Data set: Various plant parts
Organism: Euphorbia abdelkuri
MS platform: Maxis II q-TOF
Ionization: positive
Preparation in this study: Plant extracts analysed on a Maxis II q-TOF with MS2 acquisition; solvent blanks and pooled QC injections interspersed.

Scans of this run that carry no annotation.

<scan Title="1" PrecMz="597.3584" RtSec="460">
<peak_mz>105.032 161.097 195.115 217.120 237.163 255.172 279.171 297.184 298.187 335.159 357.204 395.178 399.215 400.221 459.236 460.238 461.240 521.254 595.262</peak_mz>
<RelativeIntensity>5.63 6.56 4.34 4.36 9.05 8.36 10.59 32.28 5.27 4.06 7.43 8.20 100.00 17.35 81.84 22.99 4.36 10.72 6.22</RelativeIntensity>
</scan>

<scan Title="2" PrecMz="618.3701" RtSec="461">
<peak_mz>161.096 193.086 195.118 223.111 237.163 247.148 251.106 251.141 265.158 266.161 267.138 275.142 283.169 293.153 294.155 311.163 312.167 345.203 353.173 371.184</peak_mz>
<RelativeIntensity>5.69 5.05 5.08 6.04 6.00 9.88 4.10 4.82 27.08 5.42 4.29 9.86 15.86 46.36 10.78 100.00 23.41 5.35 8.88 12.32</RelativeIntensity>
</scan>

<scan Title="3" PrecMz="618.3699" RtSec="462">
<peak_mz>161.096 189.091 193.087 195.118 223.112 225.128 227.107 237.164 247.147 251.142 265.158 266.162 275.143 283.169 293.153 294.157 311.164 312.167 313.175 345.204 353.174 371.184</peak_mz>
<RelativeIntensity>5.41 4.31 5.14 4.58 6.70 4.54 4.41 6.57 9.44 5.57 24.78 4.64 11.02 15.75 48.46 10.61 100.00 23.39 4.25 4.21 9.22 11.63</RelativeIntensity>
</scan>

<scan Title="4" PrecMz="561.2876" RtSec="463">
<peak_mz>131.052 189.090 201.055 267.172 268.176 277.158 278.159 295.170 296.175 307.167 313.177 314.184 316.184 335.161 336.162 353.172 393.165 395.182 395.246 396.187 501.262 561.280</peak_mz>
<RelativeIntensity>2.94 2.64 2.40 2.21 2.98 4.98 2.24 29.22 5.96 3.00 9.86 3.33 2.62 29.54 6.94 2.88 2.43 46.51 4.63 12.16 7.65 100.00</RelativeIntensity>
</scan>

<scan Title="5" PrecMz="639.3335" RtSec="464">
<peak_mz>102.089 131.055 147.099 155.083 177.093 177.126 195.116 235.119 237.180 255.151 257.188 263.124 267.175 277.157 295.159 311.164 313.178 399.211 459.241 475.222 503.251 563.280</peak_mz>
<RelativeIntensity>65.56 35.07 23.49 22.88 40.88 22.88 32.93 24.09 26.84 30.19 33.86 27.46 75.32 42.07 43.00 50.93 49.11 35.98 100.00 39.35 25.93 51.53</RelativeIntensity>
</scan>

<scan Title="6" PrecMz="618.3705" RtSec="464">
<peak_mz>161.096 175.076 189.091 193.087 195.117 223.111 225.127 237.164 247.148 251.143 265.158 266.162 275.143 283.169 293.153 294.156 311.164 312.167 345.204 353.174 371.184</peak_mz>
<RelativeIntensity>6.45 4.15 4.59 4.62 4.84 5.64 4.23 6.44 9.51 6.66 25.02 4.89 9.90 15.83 47.56 10.55 100.00 24.68 4.96 9.70 12.32</RelativeIntensity>
</scan>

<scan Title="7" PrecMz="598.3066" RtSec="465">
<peak_mz>105.033 161.095 197.132 237.162 255.173 269.190 279.174 297.185 298.187 339.194 357.207 399.215 400.218 401.220 459.236 460.239 461.237 521.250 522.255</peak_mz>
<RelativeIntensity>10.36 5.16 7.23 11.86 8.75 4.88 19.08 34.16 8.38 9.03 11.46 100.00 27.81 4.20 95.61 28.03 7.09 15.72 4.35</RelativeIntensity>
</scan>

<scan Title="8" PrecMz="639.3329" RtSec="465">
<peak_mz>99.081 102.089 131.052 133.085 160.120 161.097 215.144 241.122 267.165 272.164 285.185 293.157 295.169 297.187 313.182 373.202 392.196 399.216 469.166 469.173 470.162 503.257</peak_mz>
<RelativeIntensity>31.28 100.00 46.93 28.41 34.58 29.64 36.62 45.27 62.15 46.93 56.83 39.51 81.48 34.17 47.34 56.37 38.70 32.10 83.99 68.75 41.99 35.40</RelativeIntensity>
</scan>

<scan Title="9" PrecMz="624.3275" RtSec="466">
<peak_mz>333.144 365.168 393.165 394.169 395.172 453.187 454.191 455.196 624.320</peak_mz>
<RelativeIntensity>10.83 6.69 76.66 19.37 4.89 100.00 36.17 6.09 53.35</RelativeIntensity>
</scan>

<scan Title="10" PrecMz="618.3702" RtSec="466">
<peak_mz>161.096 175.075 189.091 193.087 195.118 223.111 227.106 237.164 247.148 251.142 265.158 266.162 275.142 283.169 293.153 294.157 311.164 312.167 329.175 345.206 353.173 371.185</peak_mz>
<RelativeIntensity>7.70 4.13 4.55 5.92 5.64 6.30 4.60 7.14 11.33 6.03 27.05 5.69 11.61 17.25 49.10 10.94 100.00 23.79 4.52 4.67 9.70 12.42</RelativeIntensity>
</scan>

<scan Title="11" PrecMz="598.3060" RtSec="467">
<peak_mz>105.034 161.095 175.112 195.116 197.132 237.164 251.179 255.174 269.190 279.173 280.181 297.184 298.186 339.193 357.206 399.215 400.218 459.236 460.238 461.238 521.249 522.258</peak_mz>
<RelativeIntensity>6.75 5.14 5.43 5.07 5.90 10.50 4.52 8.20 4.43 17.60 4.29 35.62 6.27 8.71 11.77 100.00 25.88 88.53 24.77 6.61 16.33 4.77</RelativeIntensity>
</scan>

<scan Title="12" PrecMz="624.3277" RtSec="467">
<peak_mz>333.145 365.171 393.166 394.169 453.186 454.192 455.191</peak_mz>
<RelativeIntensity>14.15 7.71 71.31 18.02 100.00 32.65 7.50</RelativeIntensity>
</scan>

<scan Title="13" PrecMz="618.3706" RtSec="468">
<peak_mz>161.095 193.086 195.117 223.111 227.106 233.133 237.163 247.148 251.105 251.141 265.159 266.161 275.143 283.169 293.154 294.156 311.164 312.167 313.174 345.205 353.173 371.184</peak_mz>
<RelativeIntensity>6.73 5.86 4.96 6.32 4.54 4.60 7.18 9.33 4.67 6.77 27.86 5.43 12.17 17.08 47.58 10.87 100.00 24.28 4.86 4.55 8.08 13.00</RelativeIntensity>
</scan>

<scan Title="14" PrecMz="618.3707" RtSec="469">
<peak_mz>161.096 193.086 195.117 223.111 227.106 237.163 247.148 251.143 265.158 266.162 267.174 275.142 283.169 293.153 294.157 311.163 312.167 313.175 329.173 345.206 353.172 371.184</peak_mz>
<RelativeIntensity>6.96 5.12 4.24 6.40 4.20 5.85 9.65 5.87 26.07 4.63 4.11 12.40 16.11 44.38 10.97 100.00 23.80 6.29 4.39 4.43 7.82 10.56</RelativeIntensity>
</scan>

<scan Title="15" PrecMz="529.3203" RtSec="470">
<peak_mz>211.111 239.106 249.163 251.145 253.120 267.172 277.159 295.169 296.171 313.178 314.184 315.186 355.192 527.300 529.315</peak_mz>
<RelativeIntensity>5.40 7.55 8.43 11.98 6.73 11.19 11.84 50.93 11.00 100.00 25.15 5.92 4.32 13.83 12.68</RelativeIntensity>
</scan>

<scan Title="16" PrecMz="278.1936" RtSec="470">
<peak_mz>84.078 91.056 105.070 117.071 129.073 141.071 149.023 155.090 179.084 191.089 192.087 205.102 218.113 231.118 233.133 234.135 278.190</peak_mz>
<RelativeIntensity>2.44 11.60 5.99 13.06 1.53 2.87 21.55 4.00 1.69 5.28 3.18 3.45 2.00 1.63 35.18 3.34 100.00</RelativeIntensity>
</scan>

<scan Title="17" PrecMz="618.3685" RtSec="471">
<peak_mz>88.074 151.111 175.075 189.090 223.111 233.128 237.165 247.148 265.159 267.173 275.143 283.169 293.152 294.155 295.168 296.173 311.163 312.167 313.178 314.183 353.173 371.185</peak_mz>
<RelativeIntensity>8.73 7.38 4.79 4.77 6.52 6.62 6.81 9.12 21.02 8.16 10.37 12.73 41.55 10.99 18.96 5.67 100.00 18.96 19.45 8.20 8.75 8.12</RelativeIntensity>
</scan>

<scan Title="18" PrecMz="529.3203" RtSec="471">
<peak_mz>121.064 123.079 137.095 161.096 173.096 207.116 225.129 226.132 239.139 249.169 251.143 253.123 267.174 277.158 278.159 285.193 295.170 313.179 314.183 355.189 527.297 527.393</peak_mz>
<RelativeIntensity>4.87 4.26 4.76 5.51 4.07 5.12 5.56 4.32 4.51 6.48 15.44 6.39 12.01 10.61 4.53 4.47 45.51 100.00 35.08 9.05 11.61 4.37</RelativeIntensity>
</scan>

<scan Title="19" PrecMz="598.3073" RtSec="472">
<peak_mz>105.033 161.097 175.111 195.117 197.133 237.163 251.178 255.173 269.189 279.173 280.178 297.184 298.187 339.195 357.205 399.215 400.219 401.217 459.236 460.239 521.250 522.255</peak_mz>
<RelativeIntensity>6.25 4.53 4.87 5.14 6.75 9.94 4.66 9.38 5.35 18.59 4.48 34.62 7.24 9.45 11.04 100.00 28.05 4.58 81.40 26.22 15.54 4.79</RelativeIntensity>
</scan>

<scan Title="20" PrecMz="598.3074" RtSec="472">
<peak_mz>105.033 161.097 175.111 195.117 197.132 237.163 255.174 269.188 279.173 297.185 298.187 339.195 357.206 399.215 400.218 459.236 460.239 461.240 521.249 522.255</peak_mz>
<RelativeIntensity>6.68 6.05 5.23 4.35 9.44 9.16 9.40 5.33 15.03 33.91 5.38 7.30 11.11 100.00 27.51 75.93 23.74 5.63 13.94 4.37</RelativeIntensity>
</scan>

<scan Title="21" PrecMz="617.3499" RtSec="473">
<peak_mz>88.075 115.054 151.111 161.096 195.116 225.127 247.146 251.141 265.159 267.174 275.144 277.158 283.168 293.153 294.155 295.169 311.164 312.167 313.180 314.182 353.175 371.183</peak_mz>
<RelativeIntensity>7.72 7.41 13.79 7.55 7.08 6.40 7.37 5.26 19.92 14.10 7.96 5.33 13.85 41.16 6.92 19.70 100.00 20.36 35.01 6.34 5.80 9.99</RelativeIntensity>
</scan>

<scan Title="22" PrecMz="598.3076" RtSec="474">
<peak_mz>105.032 161.097 175.112 195.117 197.132 213.127 237.163 251.178 255.174 279.174 297.184 298.189 339.193 357.205 399.215 400.218 401.216 459.236 460.237 461.235 521.250 522.254</peak_mz>
<RelativeIntensity>7.30 4.73 4.07 5.04 8.36 4.07 11.57 6.14 11.31 18.59 37.40 7.74 10.02 14.99 100.00 27.15 4.37 80.96 25.17 6.56 15.32 5.60</RelativeIntensity>
</scan>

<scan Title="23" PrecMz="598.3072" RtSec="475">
<peak_mz>105.032 161.097 195.117 197.132 237.163 251.180 255.174 269.190 279.174 297.185 298.187 339.195 357.205 399.215 400.219 401.221 459.236 460.240 461.237 521.251 522.252</peak_mz>
<RelativeIntensity>5.08 5.79 5.06 7.91 9.42 5.48 11.02 5.39 21.59 33.84 7.82 10.49 11.69 100.00 25.24 4.23 77.98 23.25 4.67 12.48 4.65</RelativeIntensity>
</scan>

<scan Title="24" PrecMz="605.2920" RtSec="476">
<peak_mz>157.064 293.154 295.171 311.164 335.159 353.171 354.174 605.283</peak_mz>
<RelativeIntensity>4.63 4.75 10.98 9.49 12.18 100.00 28.64 75.15</RelativeIntensity>
</scan>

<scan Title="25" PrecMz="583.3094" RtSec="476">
<peak_mz>107.048 121.065 131.049 141.071 167.087 191.106 193.101 199.110 207.116 225.129 235.111 249.164 252.115 253.124 267.173 277.161 295.168 313.179 314.182 331.183 371.228 583.306</peak_mz>
<RelativeIntensity>5.77 4.36 9.54 9.50 4.72 4.24 5.62 4.54 4.93 5.04 21.81 6.81 4.54 6.32 9.01 7.44 17.00 100.00 24.39 4.45 4.83 19.60</RelativeIntensity>
</scan>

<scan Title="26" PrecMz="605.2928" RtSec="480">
<peak_mz>157.065 295.167 313.175 335.162 336.162 353.171 354.175 605.287</peak_mz>
<RelativeIntensity>4.55 7.04 5.79 18.77 6.52 100.00 22.39 49.88</RelativeIntensity>
</scan>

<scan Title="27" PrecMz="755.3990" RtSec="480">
<peak_mz>88.077 102.089 115.066 167.058 173.109 206.163 242.140 267.174 283.179 311.170 356.166 371.181 401.158 480.347 500.112 537.262 606.286 655.283 689.048 741.124 745.682 755.398</peak_mz>
<RelativeIntensity>32.15 29.15 16.08 14.17 28.88 19.62 14.44 12.54 12.54 43.33 13.35 14.71 15.26 17.71 14.17 12.26 20.70 17.71 13.62 16.08 13.62 100.00</RelativeIntensity>
</scan>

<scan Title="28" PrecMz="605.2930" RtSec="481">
<peak_mz>295.168 335.162 353.171 354.174 605.284</peak_mz>
<RelativeIntensity>5.41 15.42 100.00 23.56 49.41</RelativeIntensity>
</scan>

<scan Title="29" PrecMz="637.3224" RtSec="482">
<peak_mz>83.050 115.054 116.057 131.047 181.098 195.116 201.094 209.096 210.099 237.163 247.147 249.126 265.159 275.131 283.173 293.153 294.156 311.162 637.319</peak_mz>
<RelativeIntensity>4.71 100.00 6.46 9.77 6.78 5.46 5.03 22.16 7.27 4.71 6.57 4.27 16.20 10.18 7.10 33.42 7.21 22.16 14.70</RelativeIntensity>
</scan>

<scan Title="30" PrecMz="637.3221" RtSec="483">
<peak_mz>83.048 115.053 116.056 131.049 175.080 181.101 195.116 196.124 209.095 210.101 237.165 247.149 265.158 275.139 283.169 293.154 294.154 295.166 311.164 312.169 637.313</peak_mz>
<RelativeIntensity>5.12 100.00 12.12 11.93 4.94 5.83 4.75 5.56 35.77 6.08 4.38 6.88 14.77 8.06 9.27 35.18 10.23 5.54 35.35 4.15 17.88</RelativeIntensity>
</scan>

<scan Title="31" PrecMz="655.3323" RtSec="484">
<peak_mz>83.049 115.054 116.057 131.049 133.103 161.096 181.102 189.091 207.105 209.096 227.106 247.149 265.158 277.159 283.169 293.153 294.156 295.166 311.164 312.166 329.177 637.313</peak_mz>
<RelativeIntensity>10.00 100.00 13.99 15.49 7.17 18.37 8.42 9.34 10.80 35.91 9.95 9.00 24.55 7.29 13.82 40.60 10.48 11.82 54.74 13.31 12.88 8.93</RelativeIntensity>
</scan>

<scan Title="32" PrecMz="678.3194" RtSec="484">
<peak_mz>105.033 267.174 285.182 295.168 313.178 314.180 333.145 351.156 352.158 537.244 559.248 560.247 577.255 578.258 579.261 599.262 600.267 678.310</peak_mz>
<RelativeIntensity>32.18 10.38 5.10 11.02 8.86 4.44 8.27 38.32 9.26 5.08 11.56 5.49 100.00 45.55 9.40 8.20 4.80 63.61</RelativeIntensity>
</scan>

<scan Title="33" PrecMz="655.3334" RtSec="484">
<peak_mz>83.049 115.054 116.058 131.048 161.095 189.091 195.117 207.105 209.096 237.164 265.160 275.137 283.172 293.153 294.157 295.169 311.162 312.168 313.181 329.175 537.263 637.313</peak_mz>
<RelativeIntensity>6.48 100.00 6.72 12.55 15.01 7.68 6.26 13.05 47.46 6.16 21.02 7.73 14.10 41.80 7.98 6.00 60.40 13.02 6.32 13.27 7.37 12.30</RelativeIntensity>
</scan>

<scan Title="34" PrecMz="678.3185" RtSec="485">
<peak_mz>105.033 267.174 285.185 295.168 313.179 333.148 351.155 352.160 537.250 559.244 577.255 578.258 579.264 599.260 600.259 678.309</peak_mz>
<RelativeIntensity>23.16 7.38 5.43 10.60 11.57 10.02 40.64 7.65 5.33 8.94 100.00 39.51 7.39 8.04 5.26 53.82</RelativeIntensity>
</scan>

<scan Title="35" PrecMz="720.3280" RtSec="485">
<peak_mz>115.054 116.059 131.047 209.097 215.068 294.161 295.165 311.165 314.171 333.150 393.165 394.173 475.222 493.226 559.257 619.265 620.269 621.268 720.320</peak_mz>
<RelativeIntensity>14.66 2.47 1.96 7.97 1.98 2.98 3.56 3.35 1.98 7.60 26.61 4.79 3.83 2.57 3.98 48.63 25.14 4.17 100.00</RelativeIntensity>
</scan>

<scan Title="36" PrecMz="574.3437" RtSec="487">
<peak_mz>83.049 161.060 211.112 225.129 227.109 237.129 239.109 239.181 249.164 253.123 267.173 273.113 277.158 295.169 296.171 313.180 355.190 377.218 395.221 455.240</peak_mz>
<RelativeIntensity>12.70 4.43 4.94 6.21 5.10 5.78 5.86 4.38 8.56 8.51 24.82 4.24 18.92 100.00 17.70 18.70 5.43 4.98 9.91 4.20</RelativeIntensity>
</scan>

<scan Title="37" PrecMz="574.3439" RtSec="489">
<peak_mz>83.049 161.060 201.092 211.112 225.124 227.107 237.129 239.105 239.142 249.161 253.121 267.173 273.112 277.158 279.176 295.169 296.172 313.178 314.187 355.189 377.210 395.218</peak_mz>
<RelativeIntensity>11.63 5.13 5.61 7.25 8.20 5.51 8.81 6.34 5.55 8.18 8.62 29.93 5.17 14.49 5.62 100.00 24.39 25.59 5.29 5.70 7.92 7.77</RelativeIntensity>
</scan>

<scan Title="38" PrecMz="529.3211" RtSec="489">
<peak_mz>135.080 207.122 209.096 211.111 235.110 249.161 251.144 267.174 277.160 295.169 296.174 313.180 314.178 529.323</peak_mz>
<RelativeIntensity>4.60 4.90 4.78 4.90 6.24 6.10 16.78 12.04 10.01 47.07 8.26 100.00 16.86 15.88</RelativeIntensity>
</scan>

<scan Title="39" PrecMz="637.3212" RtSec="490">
<peak_mz>83.049 115.054 116.057 131.049 175.077 181.102 195.116 209.096 210.099 227.107 237.163 247.149 265.159 275.136 283.168 293.153 294.157 311.164 312.167 637.312</peak_mz>
<RelativeIntensity>6.70 100.00 8.79 13.76 4.06 8.06 6.81 42.48 5.94 5.11 5.84 7.22 17.19 8.36 7.32 42.90 8.71 27.42 6.48 23.57</RelativeIntensity>
</scan>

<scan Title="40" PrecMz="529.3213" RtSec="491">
<peak_mz>173.095 237.125 239.113 251.143 253.119 267.174 277.161 295.168 313.180 314.186 529.314</peak_mz>
<RelativeIntensity>4.63 7.93 5.70 11.40 4.06 12.56 8.37 44.85 100.00 13.28 13.04</RelativeIntensity>
</scan>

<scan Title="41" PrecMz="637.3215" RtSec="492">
<peak_mz>83.048 115.054 116.057 131.049 175.076 181.101 195.117 209.096 210.100 227.107 237.164 247.147 251.105 265.159 275.137 283.169 293.154 294.157 311.165 312.168 637.314</peak_mz>
<RelativeIntensity>5.33 100.00 9.61 17.32 4.88 8.72 7.52 41.94 7.18 4.38 6.20 4.39 4.04 18.92 10.28 7.68 42.92 7.38 30.93 6.27 25.29</RelativeIntensity>
</scan>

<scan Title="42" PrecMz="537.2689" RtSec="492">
<peak_mz>107.051 115.054 131.052 149.097 181.102 209.096 211.120 225.131 227.106 251.145 265.164 267.174 277.161 293.155 295.168 296.174 311.163 312.170 313.179 314.183 353.173 355.186</peak_mz>
<RelativeIntensity>4.51 40.60 5.42 9.05 5.57 18.20 4.54 4.29 7.40 7.76 6.77 10.42 5.97 6.14 22.29 10.64 35.47 7.03 100.00 41.38 5.39 5.77</RelativeIntensity>
</scan>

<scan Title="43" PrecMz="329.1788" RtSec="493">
<peak_mz>105.069 123.081 145.100 161.095 171.074 171.117 173.095 189.090 196.117 197.097 199.109 207.109 221.123 265.158 283.166 293.153 295.164 311.161 312.166 313.177 313.241 329.175</peak_mz>
<RelativeIntensity>8.07 10.69 13.70 17.08 10.02 9.00 8.54 23.93 10.74 13.29 9.20 15.39 8.03 28.47 23.57 22.24 22.85 25.98 14.06 100.00 8.84 39.06</RelativeIntensity>
</scan>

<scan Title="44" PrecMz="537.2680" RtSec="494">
<peak_mz>115.054 116.059 149.093 207.119 209.095 225.129 227.110 251.142 253.121 267.176 268.183 277.156 293.152 295.169 296.175 311.162 312.167 313.179 314.184 315.185 353.174 537.260</peak_mz>
<RelativeIntensity>25.88 5.31 7.59 4.22 18.08 5.00 7.86 4.46 5.62 11.40 4.17 5.13 5.41 34.52 9.28 26.22 8.29 100.00 56.74 6.72 7.02 26.61</RelativeIntensity>
</scan>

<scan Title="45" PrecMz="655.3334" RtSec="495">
<peak_mz>115.054 116.058 131.049 161.097 181.101 189.091 207.105 209.096 210.100 227.107 237.163 247.148 265.159 275.139 283.170 293.154 294.158 311.164 312.166 329.174 537.262 637.315</peak_mz>
<RelativeIntensity>100.00 8.94 15.17 14.01 8.83 8.45 12.49 41.28 6.71 10.60 8.11 8.62 25.85 10.50 16.17 41.02 7.24 62.30 12.56 15.30 6.62 9.42</RelativeIntensity>
</scan>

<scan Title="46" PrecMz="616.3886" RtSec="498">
<peak_mz>88.075 89.077 131.049 267.177 295.169 313.179</peak_mz>
<RelativeIntensity>100.00 6.95 4.52 4.93 12.13 25.44</RelativeIntensity>
</scan>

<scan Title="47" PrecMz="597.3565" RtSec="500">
<peak_mz>105.037 131.056 171.088 184.071 225.129 228.105 242.120 245.115 267.173 268.175 277.155 279.179 295.170 296.169 297.180 313.181 314.189 335.164 353.172 354.179 537.325 538.323</peak_mz>
<RelativeIntensity>13.34 7.42 8.06 10.10 10.75 7.97 8.44 7.32 39.11 7.42 25.49 11.68 100.00 17.33 8.62 15.94 14.45 8.34 22.24 12.51 38.65 8.06</RelativeIntensity>
</scan>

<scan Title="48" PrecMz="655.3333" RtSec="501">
<peak_mz>115.054 116.057 131.049 161.096 181.101 189.092 195.118 207.102 209.096 210.100 227.105 247.149 265.158 275.140 283.168 293.152 294.157 311.163 312.165 329.174 537.256 637.310</peak_mz>
<RelativeIntensity>100.00 8.42 13.61 18.68 9.84 12.09 10.02 12.67 56.25 7.18 12.74 8.40 22.19 10.69 19.69 40.45 11.27 82.96 15.83 14.15 7.79 14.32</RelativeIntensity>
</scan>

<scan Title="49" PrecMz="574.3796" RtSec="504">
<peak_mz>171.081 211.112 225.126 227.108 237.126 239.108 239.141 239.178 249.162 253.120 267.174 268.174 277.158 278.163 285.185 295.169 296.172 313.179 314.181 355.191 373.198</peak_mz>
<RelativeIntensity>4.44 7.67 10.28 4.41 8.35 6.16 5.70 5.83 4.94 7.16 33.23 5.10 13.57 4.24 4.60 100.00 20.39 32.32 7.47 9.64 5.04</RelativeIntensity>
</scan>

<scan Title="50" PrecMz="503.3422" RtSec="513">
<peak_mz>181.102 193.094 197.092 207.119 209.096 211.114 221.134 225.126 227.108 249.161 251.144 253.131 253.142 267.172 269.152 277.160 285.184 295.169 296.170 313.180 314.184 503.335</peak_mz>
<RelativeIntensity>4.65 5.28 6.48 10.33 10.95 5.92 4.64 7.51 5.38 9.55 19.25 8.79 6.90 9.90 6.45 6.38 6.14 31.40 8.46 100.00 19.20 57.03</RelativeIntensity>
</scan>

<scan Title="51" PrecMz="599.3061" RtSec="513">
<peak_mz>115.054 207.117 209.096 225.128 249.165 251.142 267.173 277.157 295.168 313.179 314.183 355.191</peak_mz>
<RelativeIntensity>20.23 4.79 6.34 4.08 4.04 5.36 9.20 6.05 22.29 100.00 18.92 6.78</RelativeIntensity>
</scan>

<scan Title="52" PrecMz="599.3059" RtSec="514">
<peak_mz>115.054 207.117 209.096 211.110 225.127 249.165 251.142 253.122 267.174 277.158 285.184 295.169 296.169 313.179 314.183 355.188 599.297</peak_mz>
<RelativeIntensity>18.23 4.28 8.34 4.23 6.59 5.25 4.96 4.05 8.34 5.33 4.57 21.68 4.97 100.00 21.07 5.22 7.45</RelativeIntensity>
</scan>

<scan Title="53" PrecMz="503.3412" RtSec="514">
<peak_mz>123.079 197.096 207.117 209.096 211.112 225.126 227.108 235.137 249.164 251.141 253.121 267.176 269.151 271.166 277.155 285.181 295.167 296.170 313.180 314.183 315.185 503.336</peak_mz>
<RelativeIntensity>5.73 9.45 7.26 10.58 11.44 9.45 6.03 5.65 7.57 19.07 11.93 11.61 5.68 5.89 8.59 9.45 33.94 7.77 100.00 23.27 5.52 71.09</RelativeIntensity>
</scan>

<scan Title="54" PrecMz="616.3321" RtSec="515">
<peak_mz>115.053 267.174 295.168 313.179 314.183 355.188</peak_mz>
<RelativeIntensity>7.92 6.11 13.42 100.00 19.57 6.53</RelativeIntensity>
</scan>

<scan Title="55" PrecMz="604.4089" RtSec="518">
<peak_mz>102.093 157.064 207.114 211.112 225.129 226.133 233.136 236.111 249.162 253.121 267.175 277.156 278.165 295.170 296.171 313.176 314.182 315.183 316.189 339.177 377.211 602.298</peak_mz>
<RelativeIntensity>65.19 38.79 14.22 11.88 17.31 11.54 12.16 9.61 20.13 18.27 17.18 58.84 12.98 100.00 35.91 61.28 45.19 39.55 10.85 9.82 11.81 10.85</RelativeIntensity>
</scan>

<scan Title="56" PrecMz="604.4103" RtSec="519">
<peak_mz>83.050 102.093 123.083 135.127 157.065 158.071 173.095 225.124 237.126 239.106 239.139 267.175 269.189 277.166 285.185 295.170 296.178 297.186 313.181 314.183 315.182 316.189</peak_mz>
<RelativeIntensity>24.55 47.19 13.96 11.67 55.57 10.24 8.58 8.70 20.25 15.97 9.33 34.89 12.41 14.01 11.61 100.00 12.99 12.52 64.11 39.06 12.59 18.88</RelativeIntensity>
</scan>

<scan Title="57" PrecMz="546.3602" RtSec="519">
<peak_mz>139.110 179.089 207.116 225.125 239.180 253.122 267.173 268.175 277.159 285.185 295.170 296.173 313.179 314.183 329.192 339.176 356.189 357.186 358.184 359.188 529.321</peak_mz>
<RelativeIntensity>5.57 4.75 4.89 7.56 6.20 10.77 24.77 4.95 8.25 5.94 59.23 15.28 100.00 17.33 5.59 7.42 16.05 44.17 10.35 4.40 10.74</RelativeIntensity>
</scan>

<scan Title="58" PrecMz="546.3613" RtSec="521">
<peak_mz>207.116 225.129 239.179 249.161 253.123 267.175 268.179 277.157 295.169 296.176 313.179 314.182 339.175 356.190 357.185 358.191 529.331</peak_mz>
<RelativeIntensity>4.14 7.89 8.02 5.54 5.46 24.68 4.45 14.39 68.70 14.73 100.00 19.02 11.08 12.94 49.39 10.49 6.76</RelativeIntensity>
</scan>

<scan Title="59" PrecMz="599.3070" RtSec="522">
<peak_mz>115.054 207.117 209.096 211.112 225.128 249.163 251.143 253.122 267.174 277.158 295.169 296.172 313.180 314.183 355.189</peak_mz>
<RelativeIntensity>19.13 5.52 9.75 4.06 5.83 4.24 5.63 4.23 9.18 5.43 21.30 5.20 100.00 23.54 5.94</RelativeIntensity>
</scan>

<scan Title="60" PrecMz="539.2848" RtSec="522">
<peak_mz>115.053 116.058 123.082 131.049 209.096 210.098 225.129 237.124 253.126 255.137 267.174 277.157 283.167 285.184 295.168 296.172 313.179 314.183 521.265</peak_mz>
<RelativeIntensity>59.28 5.66 5.77 7.36 26.64 4.91 4.20 5.04 5.73 8.83 18.19 10.47 5.44 9.27 43.92 11.10 100.00 19.48 6.30</RelativeIntensity>
</scan>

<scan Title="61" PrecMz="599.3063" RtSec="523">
<peak_mz>115.054 207.116 209.096 225.127 249.164 251.143 253.123 267.174 277.158 295.169 313.180 314.183 355.190 599.298</peak_mz>
<RelativeIntensity>18.26 5.09 8.26 5.35 4.36 4.63 4.35 9.91 5.94 19.87 100.00 23.06 6.38 11.19</RelativeIntensity>
</scan>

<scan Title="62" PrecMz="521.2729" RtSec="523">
<peak_mz>115.054 116.058 131.049 181.102 209.097 210.100 295.168 313.178 314.181</peak_mz>
<RelativeIntensity>100.00 9.63 17.86 9.14 82.18 15.82 13.62 69.09 16.47</RelativeIntensity>
</scan>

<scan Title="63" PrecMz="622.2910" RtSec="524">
<peak_mz>201.051 307.162 335.161 336.164 395.181 396.184 399.214 459.232 561.260</peak_mz>
<RelativeIntensity>6.32 5.07 58.25 14.12 100.00 23.90 16.20 15.62 11.47</RelativeIntensity>
</scan>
